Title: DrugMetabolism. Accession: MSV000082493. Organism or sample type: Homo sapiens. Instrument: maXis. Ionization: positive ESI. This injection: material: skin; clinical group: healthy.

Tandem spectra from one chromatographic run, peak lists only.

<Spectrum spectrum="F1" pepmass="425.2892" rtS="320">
<mz_array>95.0736 123.1138 125.0964 152.9926 155.0728 180.9788 189.0893 311.1290 349.2377 363.1981 379.2059 411.3673 423.3097 425.2905</mz_array>
<intensity_array>84 86 104 84 134 145 91 100 79 77 82 116 166 1000</intensity_array>
</Spectrum>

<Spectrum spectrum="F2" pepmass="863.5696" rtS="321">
<mz_array>239.2396 277.2124 325.0884 447.3563 559.2966 859.4166 859.5453 859.6703 860.5237 860.5731 861.2274 861.4965 861.5579 863.5693</mz_array>
<intensity_array>58 60 48 48 58 58 79 52 71 84 50 77 118 1000</intensity_array>
</Spectrum>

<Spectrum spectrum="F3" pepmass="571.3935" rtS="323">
<mz_array>115.0743 173.1078 185.1129 209.0704 232.1621 235.1335 246.1089 272.1805 337.1077 493.5246 568.3752 568.4614 569.4026 569.4734</mz_array>
<intensity_array>367 132 215 146 129 159 129 122 126 132 321 156 1000 126</intensity_array>
</Spectrum>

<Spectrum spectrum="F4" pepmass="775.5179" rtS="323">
<mz_array>233.1715 263.2056 281.2508 284.1624 311.1866 317.1760 337.1074 771.5125 771.9631 772.5283 772.6193 773.3881 773.5212 775.5183</mz_array>
<intensity_array>30 35 31 33 44 30 89 35 31 68 38 60 134 1000</intensity_array>
</Spectrum>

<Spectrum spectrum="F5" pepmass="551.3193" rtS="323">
<mz_array>209.1154 237.1154 261.1071 298.3390 365.1353 450.2510 451.2682 464.3202 477.2361 509.3481 548.3842 549.2935 549.3734 551.3176</mz_array>
<intensity_array>13 12 18 12 14 13 15 13 18 23 13 36 84 1000</intensity_array>
</Spectrum>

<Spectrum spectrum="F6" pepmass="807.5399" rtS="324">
<mz_array>199.1242 223.1138 337.1059 463.3170 467.2496 612.9097 803.4883 803.5383 803.5922 804.4946 804.5494 805.5612 805.9617 807.5403</mz_array>
<intensity_array>99 123 174 120 96 99 201 222 171 139 297 650 104 1000</intensity_array>
</Spectrum>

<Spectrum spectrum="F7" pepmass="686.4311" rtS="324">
<mz_array>217.1652 283.2643 284.2655 365.1405 446.2810 630.4647 683.4240 683.4527 683.7338 683.9339 683.9666 684.4548 684.5118 686.4338</mz_array>
<intensity_array>70 247 81 70 95 73 182 200 77 111 102 211 75 1000</intensity_array>
</Spectrum>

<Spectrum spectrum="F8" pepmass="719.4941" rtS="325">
<mz_array>79.0569 155.0374 247.2162 253.1505 269.1447 273.1931 409.3215 560.9981 619.3100 716.4587 716.5373 717.4529 717.5040 719.4933</mz_array>
<intensity_array>33 33 36 38 37 30 42 34 35 125 32 114 130 1000</intensity_array>
</Spectrum>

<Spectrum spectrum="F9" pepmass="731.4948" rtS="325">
<mz_array>109.1025 337.1015 365.1298 419.3082 433.2268 550.4843 575.4050 694.5357 727.4759 727.9357 728.4286 728.5063 729.4822 731.4891</mz_array>
<intensity_array>53 57 54 68 62 53 58 161 51 61 60 60 229 1000</intensity_array>
</Spectrum>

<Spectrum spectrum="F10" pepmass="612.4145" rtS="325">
<mz_array>215.1785 244.1659 283.2621 317.1749 591.4636 609.3375 609.3776 609.4285 609.4676 610.3407 610.4235 610.4955 610.5892 612.4134</mz_array>
<intensity_array>37 40 40 40 42 52 37 73 64 54 69 40 46 1000</intensity_array>
</Spectrum>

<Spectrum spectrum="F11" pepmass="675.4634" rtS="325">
<mz_array>117.0296 333.1597 337.1009 365.1377 366.1458 385.2791 425.3506 441.2138 672.3716 672.4425 672.5096 672.9355 673.4681 675.4634</mz_array>
<intensity_array>21 22 42 281 46 21 24 20 30 63 35 30 115 1000</intensity_array>
</Spectrum>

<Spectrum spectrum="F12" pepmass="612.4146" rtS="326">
<mz_array>141.0488 197.1239 283.2674 295.2251 317.1634 345.2566 537.3022 604.0370 609.3481 609.3953 609.4654 610.3358 610.4561 612.4139</mz_array>
<intensity_array>33 37 204 37 43 34 57 37 73 138 61 58 34 1000</intensity_array>
</Spectrum>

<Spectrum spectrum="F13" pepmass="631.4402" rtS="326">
<mz_array>108.0826 175.1422 195.1032 247.1386 335.2246 337.2353 377.1443 381.3148 628.3221 628.3923 628.4436 629.3718 629.4343 631.4399</mz_array>
<intensity_array>23 21 33 22 40 23 23 23 23 99 50 30 201 1000</intensity_array>
</Spectrum>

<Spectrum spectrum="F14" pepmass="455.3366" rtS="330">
<mz_array>95.0792 135.1121 139.1141 177.1654 185.0939 189.1592 191.1879 237.1481 427.3628 437.3411 453.2966 453.3363 453.3988 455.3372</mz_array>
<intensity_array>82 53 62 77 53 79 64 59 94 221 98 153 64 1000</intensity_array>
</Spectrum>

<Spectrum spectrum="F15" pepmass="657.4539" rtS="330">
<mz_array>123.0843 249.1380 265.2570 349.3181 355.1988 496.4496 598.3888 654.4293 654.7194 655.3127 655.4142 655.4619 655.9216 657.4528</mz_array>
<intensity_array>24 21 19 23 21 20 19 47 23 20 200 94 62 1000</intensity_array>
</Spectrum>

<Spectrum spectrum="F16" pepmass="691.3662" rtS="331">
<mz_array>125.0940 337.1080 371.2162 571.3860 571.4246 611.4760 687.4614 687.5084 688.3760 688.4722 688.8926 689.3864 689.4814 691.3655</mz_array>
<intensity_array>23 17 18 21 38 21 18 23 18 48 19 40 120 1000</intensity_array>
</Spectrum>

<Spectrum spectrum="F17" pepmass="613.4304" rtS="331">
<mz_array>309.2774 319.2097 355.0687 401.3415 405.3345 406.3368 419.3512 427.3417 610.3801 610.4213 610.9056 611.3940 611.8904 613.4301</mz_array>
<intensity_array>22 22 22 24 77 24 42 25 22 33 22 219 85 1000</intensity_array>
</Spectrum>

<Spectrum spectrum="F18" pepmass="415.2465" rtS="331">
<mz_array>123.1143 137.0948 143.0680 160.9720 303.2358 313.2104 336.1972 363.1700 392.1854 396.4200 399.3199 399.3590 413.3900 415.2448</mz_array>
<intensity_array>65 59 63 63 61 61 61 105 101 72 61 300 70 1000</intensity_array>
</Spectrum>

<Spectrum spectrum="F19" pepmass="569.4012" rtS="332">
<mz_array>163.1370 191.1058 207.1369 209.1158 223.2035 242.2079 244.1280 275.2014 284.2863 566.3535 567.3677 567.4464 567.8596 569.4009</mz_array>
<intensity_array>22 24 21 21 24 22 23 21 26 28 63 55 39 1000</intensity_array>
</Spectrum>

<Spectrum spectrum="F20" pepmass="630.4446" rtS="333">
<mz_array>81.0257 99.0755 117.0868 118.0902 157.1011 175.1311 186.1222 215.1439 233.1750 273.1860 389.2537 506.3467 627.4177 630.4360</mz_array>
<intensity_array>482 501 1000 342 472 615 615 598 292 352 319 316 711 412</intensity_array>
</Spectrum>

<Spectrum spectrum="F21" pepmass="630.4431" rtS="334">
<mz_array>81.0252 117.0876 157.1034 175.1308 186.1228 215.1463 233.1822 244.1651 291.2145 302.2048 389.2458 627.4229 627.8984 630.4377</mz_array>
<intensity_array>350 325 736 581 803 1000 453 672 333 417 353 517 322 331</intensity_array>
</Spectrum>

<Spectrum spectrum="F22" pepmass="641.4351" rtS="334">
<mz_array>173.1320 195.0984 215.1438 277.1010 282.2229 325.2013 337.1133 575.3720 638.4376 638.5140 639.3849 639.4414 639.4963 641.4342</mz_array>
<intensity_array>22 23 27 24 21 48 30 31 27 24 32 49 23 1000</intensity_array>
</Spectrum>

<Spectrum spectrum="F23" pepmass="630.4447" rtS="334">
<mz_array>81.0257 115.0753 117.0870 157.1034 175.1305 186.1222 215.1440 244.1657 273.1858 302.2100 389.2516 447.2939 627.4191 627.4731</mz_array>
<intensity_array>284 284 377 277 642 1000 595 531 380 326 363 311 492 250</intensity_array>
</Spectrum>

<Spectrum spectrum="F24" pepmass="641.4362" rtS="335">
<mz_array>197.1041 214.1377 229.1940 245.1704 279.1609 279.2292 299.1225 325.2037 371.2021 392.3104 630.2895 638.5182 639.4366 641.4333</mz_array>
<intensity_array>23 20 20 22 24 21 22 28 24 30 22 30 51 1000</intensity_array>
</Spectrum>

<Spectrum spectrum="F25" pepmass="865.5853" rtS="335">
<mz_array>161.0990 206.0944 235.1369 284.2563 419.2333 765.5298 767.7380 861.5734 861.6311 862.5366 862.6337 863.4952 863.5640 865.5849</mz_array>
<intensity_array>26 28 26 24 22 26 23 56 39 65 23 31 135 1000</intensity_array>
</Spectrum>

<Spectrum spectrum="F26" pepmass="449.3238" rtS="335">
<mz_array>153.0892 193.1235 297.2776 335.2148 387.3411 393.3441 410.3568 411.3675 413.3410 428.3567 429.3327 447.3086 447.3560 449.3247</mz_array>
<intensity_array>37 34 47 48 39 52 41 72 59 46 43 88 80 1000</intensity_array>
</Spectrum>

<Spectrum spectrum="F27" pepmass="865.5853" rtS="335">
<mz_array>133.0880 246.1848 357.3357 373.3312 418.1469 449.3210 469.3481 861.4668 861.5543 862.0333 862.5705 862.6312 863.5566 865.5847</mz_array>
<intensity_array>37 37 36 40 34 49 56 38 66 34 56 35 198 1000</intensity_array>
</Spectrum>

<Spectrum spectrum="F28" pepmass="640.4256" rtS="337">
<mz_array>198.1098 219.1373 302.7307 319.1988 337.1058 620.4674 624.9462 637.3335 637.4418 637.5108 638.4208 638.4917 638.6099 640.4257</mz_array>
<intensity_array>48 47 52 52 103 47 60 118 51 177 55 108 59 1000</intensity_array>
</Spectrum>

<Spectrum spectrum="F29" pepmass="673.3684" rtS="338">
<mz_array>217.1009 251.1348 361.2166 407.2020 408.1978 415.1790 617.3096 670.4562 670.9573 671.0087 671.4014 671.4605 671.5320 673.3672</mz_array>
<intensity_array>75 59 68 102 86 62 86 675 761 72 68 427 81 1000</intensity_array>
</Spectrum>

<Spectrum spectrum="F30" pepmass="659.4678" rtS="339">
<mz_array>81.0272 99.0741 117.0882 186.1243 215.1478 230.9850 233.1715 244.1678 273.1869 389.2567 505.3324 656.4328 656.4785 657.4865</mz_array>
<intensity_array>355 192 628 567 351 204 282 224 204 347 192 392 294 1000</intensity_array>
</Spectrum>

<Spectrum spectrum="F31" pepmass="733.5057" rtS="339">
<mz_array>164.1002 201.1621 208.1060 290.1885 337.1087 338.1104 417.2659 421.2432 592.3815 703.2851 729.9915 730.4875 731.5205 733.5068</mz_array>
<intensity_array>31 40 31 32 31 54 30 59 31 41 42 57 244 1000</intensity_array>
</Spectrum>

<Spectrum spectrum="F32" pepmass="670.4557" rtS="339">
<mz_array>216.0177 233.0303 283.2641 325.1969 365.1346 421.3872 627.3416 651.4589 655.4863 667.4115 667.4647 668.4333 668.4969 670.4551</mz_array>
<intensity_array>38 39 53 35 32 32 39 42 41 125 114 71 71 1000</intensity_array>
</Spectrum>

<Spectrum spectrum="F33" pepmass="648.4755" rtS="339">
<mz_array>99.0766 108.0840 117.0858 137.1040 166.1253 175.1298 204.1466 233.1709 337.1048 338.1073 577.3041 645.4593 646.4321 646.5003</mz_array>
<intensity_array>60 43 192 62 70 71 37 60 1000 129 45 126 46 55</intensity_array>
</Spectrum>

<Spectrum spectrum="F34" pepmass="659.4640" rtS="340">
<mz_array>81.0264 99.0735 117.0861 175.1326 186.1240 215.1427 233.1719 244.1639 273.1873 291.2123 302.2083 447.2947 505.3334 657.4891</mz_array>
<intensity_array>349 272 239 321 1000 692 519 209 410 267 331 333 226 654</intensity_array>
</Spectrum>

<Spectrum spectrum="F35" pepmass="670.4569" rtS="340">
<mz_array>175.1297 283.2583 311.2901 325.2022 331.2147 355.2871 401.2376 419.2715 667.4633 667.5200 668.4157 668.4742 668.5014 670.4557</mz_array>
<intensity_array>31 64 27 49 21 36 32 22 51 53 51 24 30 1000</intensity_array>
</Spectrum>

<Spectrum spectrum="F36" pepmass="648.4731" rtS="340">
<mz_array>99.0768 108.0824 115.0727 117.0879 137.1028 175.1317 204.1522 233.1743 309.2342 337.1036 338.1080 645.4369 645.4746 646.4447</mz_array>
<intensity_array>89 142 82 290 80 206 86 106 67 1000 330 190 191 78</intensity_array>
</Spectrum>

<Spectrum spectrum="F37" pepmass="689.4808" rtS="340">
<mz_array>164.1163 179.0874 193.1217 269.1335 284.2737 337.1013 365.1350 416.2922 479.2752 685.9677 686.4784 687.2643 687.4807 689.4834</mz_array>
<intensity_array>45 48 46 47 56 47 45 44 50 55 135 52 307 1000</intensity_array>
</Spectrum>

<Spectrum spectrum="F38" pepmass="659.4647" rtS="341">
<mz_array>117.0869 157.0996 175.1313 186.1226 215.1436 244.1664 273.1859 302.2086 389.2526 401.2174 447.2895 563.3689 621.4307 657.4885</mz_array>
<intensity_array>690 471 552 542 623 1000 651 378 484 289 284 331 349 552</intensity_array>
</Spectrum>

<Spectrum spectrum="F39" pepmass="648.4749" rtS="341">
<mz_array>99.0779 108.0817 117.0870 137.1037 157.1173 166.1263 175.1305 204.1550 233.1726 291.2164 337.1041 338.1067 645.4618 646.4608</mz_array>
<intensity_array>52 188 250 175 56 89 319 104 176 57 1000 116 181 170</intensity_array>
</Spectrum>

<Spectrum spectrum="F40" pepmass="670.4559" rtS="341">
<mz_array>157.1005 186.1236 215.0129 215.1879 237.1802 345.1560 375.2147 659.4497 667.4365 667.5131 668.4475 668.4937 668.5382 670.4550</mz_array>
<intensity_array>23 21 17 19 19 28 22 18 28 55 23 17 17 1000</intensity_array>
</Spectrum>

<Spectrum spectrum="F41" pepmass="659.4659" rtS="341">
<mz_array>101.0931 117.0875 157.0985 175.1306 186.1239 215.1429 233.1753 244.1651 273.1831 389.2514 447.2870 505.3361 621.4167 657.4935</mz_array>
<intensity_array>167 257 247 475 1000 670 333 507 324 327 161 262 157 467</intensity_array>
</Spectrum>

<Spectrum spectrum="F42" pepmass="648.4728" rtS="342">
<mz_array>87.0383 108.0816 117.0865 137.1028 157.1222 166.1270 175.1321 204.1519 233.1747 262.1933 337.1046 338.1084 645.4550 646.4467</mz_array>
<intensity_array>67 156 169 194 73 132 320 69 141 82 1000 116 182 111</intensity_array>
</Spectrum>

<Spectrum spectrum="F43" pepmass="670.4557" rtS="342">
<mz_array>87.0424 215.0119 223.1278 233.1436 244.1681 299.1366 311.2974 385.2335 667.1003 667.4111 667.5031 668.4816 668.5451 670.4552</mz_array>
<intensity_array>24 15 15 21 29 16 16 19 18 37 43 33 20 1000</intensity_array>
</Spectrum>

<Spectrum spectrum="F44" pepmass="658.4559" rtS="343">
<mz_array>81.0266 115.0707 156.0906 157.1218 175.1297 185.1141 186.1229 214.1377 243.1567 273.1822 505.3440 655.4551 655.9399 656.4446</mz_array>
<intensity_array>530 946 397 451 677 1000 931 696 515 515 549 671 544 446</intensity_array>
</Spectrum>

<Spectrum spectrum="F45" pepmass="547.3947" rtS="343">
<mz_array>108.0530 191.1387 199.1330 207.0965 208.0997 221.1100 235.1310 251.1604 282.1388 411.3725 412.3512 545.3401 545.3875 547.3990</mz_array>
<intensity_array>395 430 250 940 310 245 225 295 200 485 205 365 615 1000</intensity_array>
</Spectrum>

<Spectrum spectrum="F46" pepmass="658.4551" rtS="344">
<mz_array>99.0755 115.0735 117.0880 175.1289 185.1136 186.1255 215.1441 233.1745 243.1528 445.2793 655.4348 655.9340 656.4294 656.4726</mz_array>
<intensity_array>135 288 239 266 299 129 129 143 147 118 1000 608 201 317</intensity_array>
</Spectrum>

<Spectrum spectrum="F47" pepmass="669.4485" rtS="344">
<mz_array>227.1288 325.2050 338.0999 459.3267 477.2167 666.4748 666.5089 666.7505 667.0872 667.4451 667.4984 667.6281 667.7514 669.4470</mz_array>
<intensity_array>122 103 78 125 77 110 88 82 93 200 432 82 92 1000</intensity_array>
</Spectrum>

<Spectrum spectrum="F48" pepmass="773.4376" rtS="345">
<mz_array>315.2921 337.1061 338.1120 459.3225 460.3288 461.3342 769.5414 769.5689 769.6921 770.5025 770.5831 770.6792 771.5164 771.6743</mz_array>
<intensity_array>48 338 71 1000 118 66 45 61 62 42 50 67 140 46</intensity_array>
</Spectrum>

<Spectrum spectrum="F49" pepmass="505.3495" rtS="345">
<mz_array>102.0597 180.1319 207.1562 301.2446 317.2465 345.2197 390.3531 411.3728 427.3310 485.2000 489.4165 503.2487 503.3672 505.3480</mz_array>
<intensity_array>79 79 87 84 84 76 89 74 137 84 79 92 279 1000</intensity_array>
</Spectrum>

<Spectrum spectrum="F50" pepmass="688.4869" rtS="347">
<mz_array>99.0737 175.1311 186.1211 215.1443 244.1647 273.1867 390.2546 505.3347 563.3718 621.4217 685.4464 686.4148 686.4556 688.4791</mz_array>
<intensity_array>375 545 1000 452 583 405 205 422 199 302 513 211 299 249</intensity_array>
</Spectrum>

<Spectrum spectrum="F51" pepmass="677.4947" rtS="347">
<mz_array>108.0803 115.0702 117.0880 137.1020 146.1077 166.1263 175.1324 204.1536 233.1732 337.1042 365.1360 366.1397 675.4625 675.4974</mz_array>
<intensity_array>227 156 161 164 97 106 406 122 406 555 1000 255 143 145</intensity_array>
</Spectrum>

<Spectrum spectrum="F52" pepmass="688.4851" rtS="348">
<mz_array>117.0884 175.1313 186.1217 215.1436 233.1757 244.1664 273.1848 302.2166 447.2944 505.3378 506.3390 621.4299 679.4597 685.4646</mz_array>
<intensity_array>625 663 1000 604 508 622 332 301 262 451 295 290 357 521</intensity_array>
</Spectrum>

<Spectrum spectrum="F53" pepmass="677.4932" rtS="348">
<mz_array>87.0392 108.0802 115.0725 117.0869 137.1021 166.1264 175.1314 204.1528 233.1721 262.1882 291.2187 337.1065 365.1363 366.1438</mz_array>
<intensity_array>208 427 233 463 394 286 700 564 429 172 223 448 1000 274</intensity_array>
</Spectrum>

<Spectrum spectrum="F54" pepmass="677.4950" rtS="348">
<mz_array>99.0770 108.0829 115.0695 117.0871 137.1034 166.1268 175.1323 204.1529 233.1743 262.1960 291.2130 337.1058 365.1373 366.1385</mz_array>
<intensity_array>228 509 167 631 333 328 544 429 557 255 182 627 1000 211</intensity_array>
</Spectrum>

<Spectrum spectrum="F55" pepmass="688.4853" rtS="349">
<mz_array>115.0745 117.0868 175.1317 186.1219 215.1441 233.1744 244.1663 273.1905 302.2058 389.2498 447.2945 563.3746 686.4498 686.9559</mz_array>
<intensity_array>429 580 675 1000 765 317 356 336 283 481 329 332 693 586</intensity_array>
</Spectrum>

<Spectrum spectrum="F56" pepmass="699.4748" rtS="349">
<mz_array>157.0960 175.1306 177.1129 214.1335 337.1022 389.2466 447.2944 688.4828 696.4688 696.5253 696.9901 697.4517 697.4993 699.4766</mz_array>
<intensity_array>24 13 18 13 19 17 20 20 19 14 27 26 38 1000</intensity_array>
</Spectrum>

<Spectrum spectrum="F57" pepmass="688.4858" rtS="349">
<mz_array>115.0702 117.0875 157.1014 175.1303 185.1165 186.1213 215.1443 244.1644 273.1862 302.2057 389.2547 447.2912 505.3331 686.4463</mz_array>
<intensity_array>302 706 285 421 252 1000 878 736 391 291 245 276 300 379</intensity_array>
</Spectrum>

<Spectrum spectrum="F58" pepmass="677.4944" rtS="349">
<mz_array>87.0416 108.0821 117.0869 137.1055 166.1253 175.1299 204.1529 233.1746 291.2172 337.1046 365.1347 366.1356 675.4653 675.4913</mz_array>
<intensity_array>151 432 311 260 128 460 176 521 158 520 1000 179 129 121</intensity_array>
</Spectrum>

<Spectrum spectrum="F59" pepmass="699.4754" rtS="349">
<mz_array>81.0241 97.0581 117.0853 215.0871 215.1437 300.9662 447.2874 621.4161 695.9916 696.5106 696.9937 697.4335 697.4807 699.4752</mz_array>
<intensity_array>8 13 10 8 20 9 10 14 10 16 14 14 26 1000</intensity_array>
</Spectrum>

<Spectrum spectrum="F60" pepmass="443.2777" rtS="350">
<mz_array>83.0801 147.1159 163.0728 191.1443 287.2386 300.2788 321.2336 389.1671 423.3121 423.3638 441.2100 441.2444 441.3730 443.2757</mz_array>
<intensity_array>34 25 28 30 61 36 25 25 34 63 30 28 1000 726</intensity_array>
</Spectrum>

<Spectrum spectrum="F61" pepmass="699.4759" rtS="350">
<mz_array>175.1342 244.1606 247.1666 251.1575 337.1044 389.2547 480.7185 692.5585 696.5399 696.9913 697.4373 697.5026 697.9571 699.4754</mz_array>
<intensity_array>23 26 15 18 42 20 16 14 19 19 26 30 19 1000</intensity_array>
</Spectrum>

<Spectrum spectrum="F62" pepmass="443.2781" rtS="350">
<mz_array>95.0804 121.0978 149.1300 219.1790 229.1638 313.2526 423.3640 424.3663 440.3537 440.3827 441.2272 441.2996 441.3749 443.2759</mz_array>
<intensity_array>56 44 45 43 60 46 65 53 111 125 47 47 1000 424</intensity_array>
</Spectrum>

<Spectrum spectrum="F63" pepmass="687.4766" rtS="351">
<mz_array>115.0717 117.0883 157.1032 175.1301 185.1165 186.1220 214.1345 215.1485 233.1736 244.1647 447.2942 684.4600 684.9521 685.4553</mz_array>
<intensity_array>572 291 278 616 397 541 647 291 472 366 425 1000 889 673</intensity_array>
</Spectrum>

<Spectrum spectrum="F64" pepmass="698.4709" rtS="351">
<mz_array>235.1593 257.1440 331.2001 337.1011 338.1104 411.3673 505.3311 691.1298 695.3950 695.4499 695.4888 695.9828 696.5493 698.4662</mz_array>
<intensity_array>40 40 41 52 45 44 52 41 74 62 96 71 54 1000</intensity_array>
</Spectrum>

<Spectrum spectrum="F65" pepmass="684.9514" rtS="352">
<mz_array>99.0741 115.0705 214.1393 215.1466 295.0069 313.0205 365.1334 366.1391 681.4423 681.4822 681.5250 681.9488 682.4796 684.9532</mz_array>
<intensity_array>119 163 89 119 88 158 102 112 209 211 161 98 111 1000</intensity_array>
</Spectrum>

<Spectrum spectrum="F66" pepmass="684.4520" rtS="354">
<mz_array>157.1197 295.0080 297.0234 315.0356 365.1453 366.1415 613.3403 680.9472 681.4460 681.5302 681.9464 682.5151 682.5396 684.4527</mz_array>
<intensity_array>48 40 59 100 78 72 42 109 147 79 54 59 59 1000</intensity_array>
</Spectrum>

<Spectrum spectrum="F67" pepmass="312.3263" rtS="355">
<mz_array>121.0724 121.0911 130.1195 149.0593 175.1075 185.9742 193.1609 209.1875 258.8649 269.1830 293.2493 302.1880 310.3181 312.3259</mz_array>
<intensity_array>15 17 13 101 13 13 16 14 14 16 13 14 27 1000</intensity_array>
</Spectrum>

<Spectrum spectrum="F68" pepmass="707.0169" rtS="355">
<mz_array>108.0816 117.0863 137.1061 175.1292 176.1357 204.1561 233.1746 291.2164 337.1037 338.1175 365.1379 366.1334 703.9467 705.4603</mz_array>
<intensity_array>292 775 198 426 174 462 540 172 1000 269 622 187 164 246</intensity_array>
</Spectrum>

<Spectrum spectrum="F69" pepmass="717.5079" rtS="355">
<mz_array>117.0879 157.0984 175.1299 186.1229 215.1458 233.1754 235.1589 244.1654 273.1864 389.2499 447.2917 505.3398 563.3790 621.4167</mz_array>
<intensity_array>800 393 403 1000 893 388 347 878 655 388 521 444 421 411</intensity_array>
</Spectrum>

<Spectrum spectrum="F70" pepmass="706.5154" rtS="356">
<mz_array>99.0762 108.0817 117.0882 137.1024 166.1257 175.1314 195.1485 204.1533 233.1750 262.1960 337.1035 365.1364 702.9537 703.4547</mz_array>
<intensity_array>278 505 477 245 492 1000 309 631 569 263 417 534 508 434</intensity_array>
</Spectrum>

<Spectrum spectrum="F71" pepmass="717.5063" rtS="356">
<mz_array>117.0886 175.1312 186.1225 215.1448 233.1722 244.1665 273.1846 302.2030 389.2518 447.2948 505.3384 563.3792 621.4164 679.4569</mz_array>
<intensity_array>432 354 1000 682 270 713 479 279 396 479 317 234 357 358</intensity_array>
</Spectrum>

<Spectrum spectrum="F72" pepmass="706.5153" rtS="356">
<mz_array>99.0753 108.0820 115.0715 117.0872 137.1041 157.1202 166.1255 175.1295 204.1540 233.1748 262.1964 365.1371 702.9554 703.4609</mz_array>
<intensity_array>277 448 292 642 517 260 437 1000 454 639 259 597 496 393</intensity_array>
</Spectrum>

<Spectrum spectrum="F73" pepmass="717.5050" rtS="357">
<mz_array>117.0876 157.0992 175.1312 185.1134 186.1211 215.1448 244.1653 273.1847 302.2076 389.2503 447.2931 505.3380 621.4213 679.4651</mz_array>
<intensity_array>1000 617 479 392 978 779 801 639 475 594 662 497 473 423</intensity_array>
</Spectrum>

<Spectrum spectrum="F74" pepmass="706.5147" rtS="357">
<mz_array>108.0825 115.0700 117.0868 137.1029 157.1195 166.1260 175.1307 204.1532 233.1746 262.1930 291.2153 365.1362 702.9531 703.4562</mz_array>
<intensity_array>599 436 874 637 230 580 1000 367 840 379 381 542 420 386</intensity_array>
</Spectrum>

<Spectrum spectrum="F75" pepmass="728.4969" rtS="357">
<mz_array>117.0852 186.1248 215.1430 244.1634 302.2118 337.1094 447.2916 505.3422 724.9634 725.4847 726.0131 726.5029 726.5544 728.4980</mz_array>
<intensity_array>11 16 23 21 14 36 18 21 53 30 38 24 13 1000</intensity_array>
</Spectrum>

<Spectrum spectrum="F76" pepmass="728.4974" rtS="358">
<mz_array>101.0946 115.0720 273.1882 337.1026 447.2969 505.3154 563.3712 724.9648 725.4704 725.5141 725.9853 726.0219 726.5230 728.4960</mz_array>
<intensity_array>18 12 16 37 29 13 21 51 25 19 14 19 28 1000</intensity_array>
</Spectrum>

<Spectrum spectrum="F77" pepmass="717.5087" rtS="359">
<mz_array>99.0759 115.0713 117.0877 157.1020 175.1301 185.1145 186.1237 214.1332 215.1452 233.1742 243.1592 244.1647 389.2498 713.9740</mz_array>
<intensity_array>423 448 1000 412 497 533 878 421 563 446 357 522 395 607</intensity_array>
</Spectrum>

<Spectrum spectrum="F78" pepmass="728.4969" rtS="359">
<mz_array>117.0866 195.1480 273.1844 331.2266 337.0956 383.1684 621.4225 725.4965 725.5547 726.0151 726.4978 726.5345 726.9905 728.4972</mz_array>
<intensity_array>19 22 26 21 22 20 20 23 22 22 29 25 28 1000</intensity_array>
</Spectrum>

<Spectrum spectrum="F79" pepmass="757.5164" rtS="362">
<mz_array>117.0899 138.0869 184.0648 244.1640 252.1323 441.2659 445.2453 457.3139 591.4620 754.4954 754.5424 755.4711 755.5397 757.5155</mz_array>
<intensity_array>27 25 29 50 24 31 39 30 23 25 77 57 76 1000</intensity_array>
</Spectrum>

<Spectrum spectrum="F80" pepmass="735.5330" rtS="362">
<mz_array>87.0337 99.0789 115.0729 117.0875 137.1047 157.1198 166.1255 175.1320 204.1494 233.1732 262.1920 291.2132 337.1053 733.5444</mz_array>
<intensity_array>141 243 195 1000 419 278 284 651 241 830 200 521 368 565</intensity_array>
</Spectrum>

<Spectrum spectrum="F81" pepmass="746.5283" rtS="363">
<mz_array>81.0258 101.0926 117.0880 175.1286 186.1221 215.1443 244.1648 273.1860 302.2083 389.2593 447.2912 505.3375 563.3785 744.8366</mz_array>
<intensity_array>281 240 295 421 1000 565 454 589 460 237 312 306 337 460</intensity_array>
</Spectrum>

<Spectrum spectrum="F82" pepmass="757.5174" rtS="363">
<mz_array>157.0996 186.1265 214.1305 215.1443 360.2622 365.1321 445.2393 563.3767 720.6536 754.5397 755.0334 755.5267 755.5895 757.5171</mz_array>
<intensity_array>19 17 13 27 15 27 16 20 21 18 24 29 23 1000</intensity_array>
</Spectrum>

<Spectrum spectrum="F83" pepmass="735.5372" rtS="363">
<mz_array>108.0817 115.0692 117.0861 137.1027 157.1173 166.1237 175.1310 195.1462 204.1500 233.1731 262.1949 291.2165 320.2379 425.3164</mz_array>
<intensity_array>609 218 572 365 172 197 758 467 164 1000 262 229 218 242</intensity_array>
</Spectrum>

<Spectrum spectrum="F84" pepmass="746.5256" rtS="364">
<mz_array>99.0758 117.0870 157.1010 175.1311 185.1172 186.1214 215.1441 244.1652 273.1849 302.2068 447.2928 505.3359 563.3730 744.8388</mz_array>
<intensity_array>427 898 404 610 369 1000 1000 839 737 557 703 634 384 488</intensity_array>
</Spectrum>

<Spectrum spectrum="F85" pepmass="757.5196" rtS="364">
<mz_array>117.0879 233.1633 273.1928 337.1033 445.2616 505.3331 621.4236 751.8005 754.4899 754.5476 754.9924 755.0568 755.5204 757.5162</mz_array>
<intensity_array>10 12 13 15 13 10 17 11 13 15 16 21 31 1000</intensity_array>
</Spectrum>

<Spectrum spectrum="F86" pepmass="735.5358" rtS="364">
<mz_array>87.0386 99.0765 101.0911 108.0820 115.0710 117.0861 137.1052 157.1217 175.1322 204.1518 233.1744 262.1948 291.2180 349.2583</mz_array>
<intensity_array>205 318 247 691 366 649 455 311 834 546 1000 309 280 200</intensity_array>
</Spectrum>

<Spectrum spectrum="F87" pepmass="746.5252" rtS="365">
<mz_array>117.0870 175.1317 186.1218 215.1423 244.1657 273.1874 302.2064 302.7118 331.2266 389.2551 447.2915 505.3399 621.4205 679.4590</mz_array>
<intensity_array>678 505 1000 961 769 932 638 342 351 357 383 522 417 452</intensity_array>
</Spectrum>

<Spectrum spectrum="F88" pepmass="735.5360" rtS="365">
<mz_array>87.0389 108.0824 115.0705 117.0879 137.1036 157.1192 166.1258 175.1329 195.1469 204.1526 233.1748 262.1962 291.2170 425.3141</mz_array>
<intensity_array>259 956 366 832 588 354 402 1000 208 584 791 247 438 189</intensity_array>
</Spectrum>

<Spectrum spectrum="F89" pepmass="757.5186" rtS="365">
<mz_array>115.0683 157.1219 186.1224 291.2213 295.2260 331.2089 337.0966 447.2863 564.3778 754.5430 755.0378 755.5358 755.6816 757.5178</mz_array>
<intensity_array>8 8 11 9 7 9 12 12 9 9 25 24 7 1000</intensity_array>
</Spectrum>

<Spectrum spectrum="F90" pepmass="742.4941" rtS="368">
<mz_array>117.0860 157.1022 175.1243 186.1256 215.1439 244.1666 272.1769 429.3729 563.3924 568.5316 737.4948 739.5576 740.5251 742.4990</mz_array>
<intensity_array>146 83 64 165 122 84 80 149 69 70 62 84 76 1000</intensity_array>
</Spectrum>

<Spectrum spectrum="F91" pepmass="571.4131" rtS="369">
<mz_array>115.1083 117.0826 173.1560 185.1331 214.1547 231.1936 233.1723 243.1711 283.1799 317.1772 317.2982 318.1792 337.1036 569.4336</mz_array>
<intensity_array>267 151 579 322 216 264 178 154 134 185 130 240 233 1000</intensity_array>
</Spectrum>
